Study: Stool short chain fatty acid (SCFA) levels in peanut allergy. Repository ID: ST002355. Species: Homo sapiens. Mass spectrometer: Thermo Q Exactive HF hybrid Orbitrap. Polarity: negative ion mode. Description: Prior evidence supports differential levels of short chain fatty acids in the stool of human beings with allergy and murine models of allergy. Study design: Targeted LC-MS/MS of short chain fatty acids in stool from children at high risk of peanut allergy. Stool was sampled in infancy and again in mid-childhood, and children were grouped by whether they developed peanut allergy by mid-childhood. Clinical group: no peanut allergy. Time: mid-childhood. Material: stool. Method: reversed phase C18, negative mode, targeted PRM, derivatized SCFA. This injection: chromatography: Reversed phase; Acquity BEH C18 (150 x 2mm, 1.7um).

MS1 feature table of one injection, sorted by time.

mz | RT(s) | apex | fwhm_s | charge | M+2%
244.9853 | 275 | 9.7e3 | 9 | - | -
180.9290 | 275 | 8.7e3 | 4 | - | -
400.9095 | 275 | 7.4e3 | 5 | - | -
290.8735 | 275 | 7.2e3 | 12 | - | -
237.9074 | 275 | 6.6e3 | 2 | - | -
206.8397 | 275 | 6.1e3 | 7 | - | -
265.0307 | 275 | 1.8e4 | 64 | - | -
293.0612 | 275 | 1.6e4 | 4 | - | -
185.0425 | 275 | 1.5e4 | 51 | - | -
210.9367 | 275 | 9.2e3 | 3 | - | -
274.9603 | 275 | 8.1e3 | 6 | - | -
325.9065 | 275 | 6.8e3 | 5 | - | -
228.9938 | 275 | 6.4e3 | 4 | - | -
168.9194 | 276 | 7.0e3 | 11 | - | -
189.0762 | 276 | 6.0e3 | 3 | - | -
319.8882 | 276 | 5.9e3 | 4 | - | -
234.9340 | 276 | 8.0e3 | 10 | - | -
211.9140 | 276 | 7.0e3 | 6 | - | -
373.9053 | 276 | 5.8e3 | 2 | - | -
181.9312 | 276 | 8.4e3 | 22 | - | -
171.8312 | 276 | 1.5e4 | 9 | - | -
180.9228 | 276 | 1.1e4 | 22 | - | -
470.2523 | 276 | 9.8e3 | 2 | - | -
157.0860 | 277 | 9.0e3 | 4 | - | -
176.8999 | 277 | 8.4e3 | 8 | - | -
345.9019 | 277 | 6.3e3 | 2 | - | -
228.9633 | 277 | 1.3e4 | 82 | - | -
198.8849 | 277 | 1.0e4 | 7 | - | -
172.8294 | 277 | 7.7e3 | 4 | - | -
492.8058 | 277 | 7.5e3 | 6 | - | -
369.9220 | 277 | 6.2e3 | 4 | - | -
191.9298 | 277 | 7.5e3 | 4 | - | -
171.0192 | 278 | 1.3e4 | 27 | - | -
216.0127 | 278 | 1.2e4 | 6 | - | -
200.1286 | 278 | 6.6e3 | 3 | - | -
300.0184 | 278 | 1.2e4 | 3 | - | -
182.9208 | 278 | 8.6e3 | 3 | - | -
231.8711 | 278 | 8.1e3 | 5 | - | -
359.8621 | 278 | 6.9e3 | 2 | - | -
321.9117 | 278 | 6.7e3 | 6 | - | -
202.9179 | 278 | 5.5e3 | 2 | - | -
190.0139 | 278 | 1.1e4 | 6 | - | -
160.9142 | 278 | 1.0e4 | 10 | - | -
184.8965 | 278 | 6.8e3 | 10 | - | -
210.9366 | 278 | 6.7e3 | 2 | - | -
171.9404 | 278 | 6.0e3 | 2 | - | -
155.0452 | 278 | 5.9e3 | 3 | - | -
180.9293 | 278 | 1.1e4 | 5 | - | -
369.8439 | 278 | 5.7e3 | 2 | - | -
373.1158 | 279 | 1.0e4 | 3 | - | -
272.8804 | 279 | 7.5e3 | 22 | - | -
168.9476 | 279 | 7.0e3 | 5 | - | -
373.9053 | 279 | 6.5e3 | 1 | - | -
207.0506 | 279 | 7.5e3 | 11 | - | -
172.9817 | 279 | 7.5e3 | 3 | - | -
235.9622 | 279 | 7.7e3 | 3 | - | -
282.8800 | 279 | 6.9e3 | 3 | - | -
154.0136 | 279 | 6.1e3 | 2 | - | -
177.1285 | 279 | 5.4e3 | 2 | - | -
264.9285 | 279 | 1.3e4 | 25 | - | -
191.9299 | 279 | 8.6e3 | 7 | - | -
317.8922 | 279 | 7.3e3 | 7 | - | -
200.9190 | 279 | 6.8e3 | 10 | - | -
238.8706 | 279 | 6.3e3 | 6 | - | -
356.9242 | 279 | 5.9e3 | 2 | - | -
402.8988 | 280 | 1.3e4 | 62 | - | -
292.9869 | 280 | 1.1e4 | 25 | - | -
359.8527 | 280 | 1.1e4 | 32 | - | -
396.8821 | 280 | 1.1e4 | 41 | - | -
264.9093 | 280 | 6.8e3 | 4 | - | -
342.0945 | 280 | 6.3e3 | 2 | - | -
173.8282 | 280 | 5.4e3 | 3 | - | -
171.8312 | 280 | 1.3e4 | 4 | - | -
294.8852 | 280 | 8.4e3 | 29 | - | -
199.0970 | 280 | 5.6e3 | 3 | - | -
168.9477 | 280 | 9.1e3 | 5 | - | -
348.8592 | 280 | 8.5e3 | 6 | - | -
266.8728 | 280 | 5.8e3 | 2 | - | -
154.0136 | 281 | 9.8e3 | 7 | - | -
365.8493 | 281 | 7.2e3 | 3 | - | -
254.9056 | 281 | 6.3e3 | 2 | - | -
237.9074 | 281 | 6.0e3 | 5 | - | -
287.9160 | 282 | 8.7e3 | 7 | - | -
172.8671 | 282 | 7.7e3 | 3 | - | -
415.8669 | 282 | 7.1e3 | 4 | - | -
433.8369 | 282 | 6.0e3 | 3 | - | -
179.9805 | 282 | 5.7e3 | 3 | - | -
365.8890 | 282 | 8.5e3 | 2 | - | -
201.9319 | 282 | 6.8e3 | 12 | - | -
217.1078 | 282 | 6.4e3 | 10 | - | -
267.9238 | 282 | 6.3e3 | 9 | - | -
333.8777 | 282 | 5.6e3 | 2 | - | -
198.8848 | 282 | 8.6e3 | 8 | - | -
216.0128 | 282 | 8.0e3 | 3 | - | -
210.9367 | 282 | 7.9e3 | 6 | - | -
180.8122 | 282 | 7.5e3 | 6 | - | -
418.8463 | 282 | 6.9e3 | 2 | - | -
281.8548 | 282 | 6.8e3 | 15 | - | -
163.0392 | 282 | 6.2e3 | 2 | - | -
288.9007 | 282 | 5.3e3 | 2 | - | -
171.8312 | 282 | 1.2e4 | 5 | - | -
181.0158 | 282 | 9.8e3 | 23 | - | -
187.0606 | 282 | 8.5e3 | 7 | - | -
186.8874 | 282 | 7.4e3 | 3 | - | -
320.8711 | 282 | 7.1e3 | 4 | - | -
266.9100 | 282 | 6.9e3 | 7 | - | -
157.0861 | 282 | 6.7e3 | 4 | - | -
268.9208 | 282 | 6.6e3 | 6 | - | -
247.8848 | 282 | 6.4e3 | 2 | - | -
426.8073 | 282 | 6.0e3 | 1 | - | -
210.9495 | 283 | 1.2e4 | 91 | - | -
180.9299 | 283 | 1.0e4 | 3 | - | -
343.8937 | 283 | 1.0e4 | 40 | - | -
254.0782 | 283 | 8.6e3 | 2 | - | -
216.8890 | 283 | 6.9e3 | 2 | - | -
353.8569 | 283 | 5.9e3 | 3 | - | -
236.9121 | 283 | 7.5e3 | 7 | - | -
192.8898 | 283 | 6.8e3 | 8 | - | -
214.9701 | 283 | 5.5e3 | 2 | - | -
181.1537 | 283 | 1.6e4 | 4 | - | -
210.9832 | 283 | 1.2e4 | 54 | - | -
284.8863 | 283 | 6.9e3 | 4 | - | -
354.8960 | 283 | 6.2e3 | 3 | - | -
236.9362 | 283 | 6.1e3 | 4 | - | -
441.0131 | 283 | 1.7e4 | 3 | - | -
443.0101 | 283 | 1.7e4 | 3 | - | -
190.0140 | 283 | 9.1e3 | 3 | - | -
283.0859 | 283 | 6.0e3 | 2 | - | -
292.0688 | 284 | 1.5e4 | 5 | - | -
200.1287 | 284 | 8.3e3 | 7 | - | -
200.9190 | 284 | 7.6e3 | 9 | - | -
182.9209 | 284 | 7.4e3 | 13 | - | -
283.9294 | 284 | 6.6e3 | 2 | - | -
300.0661 | 284 | 1.7e4 | 5 | - | -
198.9222 | 284 | 1.2e4 | 95 | - | -
314.0745 | 284 | 1.3e4 | 4 | - | -
273.0478 | 284 | 9.8e3 | 4 | - | -
317.0931 | 284 | 9.4e3 | 3 | - | -
438.8740 | 284 | 7.0e3 | 16 | - | -
289.8904 | 284 | 6.3e3 | 2 | - | -
231.0873 | 284 | 5.3e3 | 3 | - | -
156.9867 | 284 | 9.7e3 | 4 | - | -
160.9129 | 284 | 9.2e3 | 9 | - | -
208.9827 | 284 | 8.8e3 | 27 | - | -
246.0286 | 284 | 6.6e3 | 2 | - | -
254.9057 | 284 | 6.1e3 | 5 | - | -
189.8883 | 284 | 5.7e3 | 3 | - | -
278.0395 | 285 | 9.7e3 | 4 | - | -
243.9560 | 285 | 6.9e3 | 6 | - | -
203.0557 | 285 | 5.8e3 | 2 | - | -
433.8370 | 285 | 5.8e3 | 3 | - | -
255.9509 | 285 | 8.5e3 | 8 | - | -
298.8874 | 285 | 7.8e3 | 10 | - | -
163.0392 | 285 | 5.9e3 | 10 | - | -
186.8874 | 285 | 5.8e3 | 4 | - | -
235.8612 | 286 | 1.5e4 | 5 | - | -
174.9139 | 286 | 1.5e4 | 5 | - | -
168.9475 | 286 | 8.9e3 | 6 | - | -
231.8711 | 286 | 7.1e3 | 9 | - | -
373.9055 | 286 | 6.7e3 | 5 | - | -
256.9206 | 286 | 6.0e3 | 6 | - | -
319.8885 | 286 | 6.3e3 | 4 | - | -
171.8312 | 287 | 1.1e4 | 3 | - | -
246.9233 | 287 | 5.6e3 | 5 | - | -
179.9804 | 287 | 6.5e3 | 4 | - | -
174.9965 | 287 | 1.5e4 | 11 | - | -
244.9853 | 287 | 8.4e3 | 8 | - | -
172.9817 | 287 | 6.7e3 | 6 | - | -
173.1176 | 287 | 6.0e3 | 3 | - | -
189.0762 | 287 | 5.9e3 | 1 | - | -
181.9167 | 287 | 1.7e4 | 69 | - | -
171.9404 | 287 | 7.9e3 | 26 | - | -
164.0345 | 287 | 6.4e3 | 8 | - | -
159.8591 | 287 | 6.2e3 | 2 | - | -
229.9875 | 288 | 3.2e4 | 4 | - | -
345.9019 | 288 | 7.6e3 | 10 | - | -
220.9236 | 288 | 7.1e3 | 11 | - | -
317.8923 | 288 | 6.8e3 | 3 | - | -
415.8670 | 288 | 5.6e3 | 4 | - | -
180.9295 | 288 | 1.2e4 | 8 | - | -
252.8834 | 288 | 7.5e3 | 13 | - | -
287.9161 | 288 | 7.2e3 | 8 | - | -
264.9093 | 288 | 6.3e3 | 4 | - | -
311.8520 | 288 | 8.3e3 | 14 | - | -
191.9304 | 288 | 6.8e3 | 5 | - | -
365.8890 | 289 | 1.2e4 | 6 | - | -
341.9057 | 289 | 9.0e3 | 23 | - | -
400.9096 | 289 | 7.2e3 | 7 | - | -
207.8776 | 289 | 8.5e3 | 13 | - | -
283.9293 | 289 | 7.6e3 | 11 | - | -
325.9065 | 289 | 7.0e3 | 12 | - | -
172.9289 | 289 | 6.9e3 | 4 | - | -
256.9207 | 289 | 6.5e3 | 2 | - | -
211.8304 | 289 | 6.4e3 | 4 | - | -
195.9065 | 289 | 6.3e3 | 11 | - | -
433.8369 | 289 | 5.6e3 | 3 | - | -
287.0635 | 289 | 9.9e3 | 4 | - | -
201.9318 | 289 | 9.7e3 | 3 | - | -
266.0896 | 289 | 9.7e3 | 2 | - | -
204.9662 | 289 | 9.5e3 | 46 | - | -
